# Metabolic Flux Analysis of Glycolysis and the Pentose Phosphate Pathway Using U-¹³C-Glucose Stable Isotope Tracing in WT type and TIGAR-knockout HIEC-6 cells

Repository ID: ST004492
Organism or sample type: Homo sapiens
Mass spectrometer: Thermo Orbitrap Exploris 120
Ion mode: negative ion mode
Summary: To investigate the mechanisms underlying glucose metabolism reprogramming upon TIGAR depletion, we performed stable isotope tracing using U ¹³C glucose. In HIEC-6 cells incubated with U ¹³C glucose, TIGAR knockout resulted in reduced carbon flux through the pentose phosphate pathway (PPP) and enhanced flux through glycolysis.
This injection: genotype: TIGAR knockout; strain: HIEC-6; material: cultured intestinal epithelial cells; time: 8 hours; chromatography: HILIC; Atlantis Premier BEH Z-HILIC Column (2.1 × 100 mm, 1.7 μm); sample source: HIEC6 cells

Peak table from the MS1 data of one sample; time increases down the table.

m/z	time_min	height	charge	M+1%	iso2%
167.834	3.94	4.9e5	-	-	-
132.900	3.94	3.4e5	-	-	-
168.836	3.94	3.3e5	-	-	-
190.986	3.94	2.8e5	-	-	-
209.155	3.94	2.8e5	-	-	-
172.830	3.94	2.7e5	-	-	-
579.208	3.94	2.0e5	1	46	-
163.840	3.95	1.6e6	-	-	-
144.866	3.95	2.0e5	-	-	-
322.069	3.95	1.6e6	1	9	5
620.234	3.95	5.8e5	1	32	-
338.043	3.95	4.8e5	-	-	-
168.989	3.95	3.7e5	-	-	-
238.969	3.95	2.2e5	-	-	-
295.050	3.96	1.4e6	1	9	32
191.984	3.96	7.2e5	-	-	-
170.833	3.96	4.6e5	-	-	-
159.939	3.96	3.5e5	-	-	-
136.892	3.96	1.7e6	-	-	-
255.065	3.96	2.9e5	-	-	-
114.934	3.96	2.9e5	-	-	-
236.971	3.97	1.4e6	-	-	-
163.840	3.97	9.0e5	-	-	-
135.895	3.97	6.5e5	-	-	-
117.929	3.97	5.5e5	-	-	-
136.892	3.98	1.7e6	-	-	-
195.906	3.99	4.5e5	-	-	-
210.931	4.00	1.8e5	-	-	-
211.929	4.00	4.1e5	-	-	-
92.928	4.00	2.1e5	-	-	-
187.885	4.00	2.1e5	-	-	-
160.936	4.00	2.0e5	-	-	-
124.007	4.01	1.2e6	-	-	-
176.895	4.02	3.2e5	-	-	-
191.984	4.03	6.3e5	-	-	-
126.003	4.03	3.0e5	-	-	-
304.979	4.03	2.8e5	-	-	-
79.957	4.03	2.5e5	-	-	-
117.929	4.03	1.1e6	-	-	-
195.906	4.03	1.1e6	-	-	-
139.043	4.03	6.8e5	-	-	-
114.934	4.03	4.7e5	-	-	-
167.021	4.03	4.0e5	-	-	-
160.936	4.04	9.6e5	-	-	-
208.985	4.04	8.4e5	-	-	-
154.947	4.04	5.2e5	-	-	-
181.966	4.04	4.6e5	-	-	-
172.958	4.04	2.8e5	-	-	-
118.927	4.04	2.7e5	-	-	-
77.015	4.04	2.6e5	-	-	-
116.072	4.04	2.0e5	-	-	-
235.037	4.04	1.6e6	-	-	-
119.017	4.04	9.6e5	-	-	-
125.007	4.04	3.9e5	-	-	-
85.004	4.04	3.5e5	-	-	-
298.130	4.04	2.2e5	-	-	-
83.025	4.04	2.0e5	-	-	-
125.004	4.04	1.8e5	-	-	-
319.095	4.05	6.5e5	-	-	-
435.010	4.05	3.2e5	-	-	-
480.985	4.05	1.1e6	-	-	-
649.009	4.05	9.1e5	-	-	-
398.982	4.05	5.7e5	-	-	-
208.006	4.05	5.2e5	-	-	-
485.003	4.05	4.6e5	-	-	-
365.032	4.05	4.3e5	-	-	-
91.050	4.05	3.6e5	-	-	-
130.062	4.05	3.6e5	-	-	-
482.980	4.05	3.4e5	-	-	-
944.037	4.05	1.2e6	-	-	-
252.047	4.05	9.9e5	-	-	-
645.989	4.05	6.9e5	-	-	-
567.006	4.05	6.0e5	-	-	-
826.068	4.06	1.6e6	-	-	-
537.017	4.06	1.3e6	-	-	-
127.001	4.06	1.1e6	-	-	-
908.071	4.06	1.0e6	-	-	-
446.982	4.06	9.2e5	-	-	-
740.004	4.06	6.0e5	-	-	-
1026.040	4.06	5.3e5	-	-	-
813.016	4.06	5.2e5	-	-	-
198.976	4.06	1.2e6	-	-	-
291.007	4.06	1.2e6	-	-	-
772.997	4.06	1.1e6	-	-	-
937.003	4.06	6.5e5	-	-	-
96.757	4.06	6.1e5	-	-	-
986.012	4.06	5.8e5	-	-	-
79.561	4.07	1.7e6	-	-	-
619.020	4.07	1.2e6	-	-	-
88.672	4.07	7.9e5	-	-	-
855.000	4.07	7.8e5	-	-	-
209.004	4.07	6.1e5	-	-	-
727.993	4.07	5.1e5	-	-	-
97.672	4.07	1.7e6	-	-	-
118.970	4.07	1.1e6	-	-	-
106.784	4.07	1.1e6	-	-	-
606.748	4.07	8.7e5	-	-	-
158.260	4.07	4.8e5	-	-	-
692.991	4.08	1.0e6	-	-	-
610.988	4.08	9.5e5	-	-	-
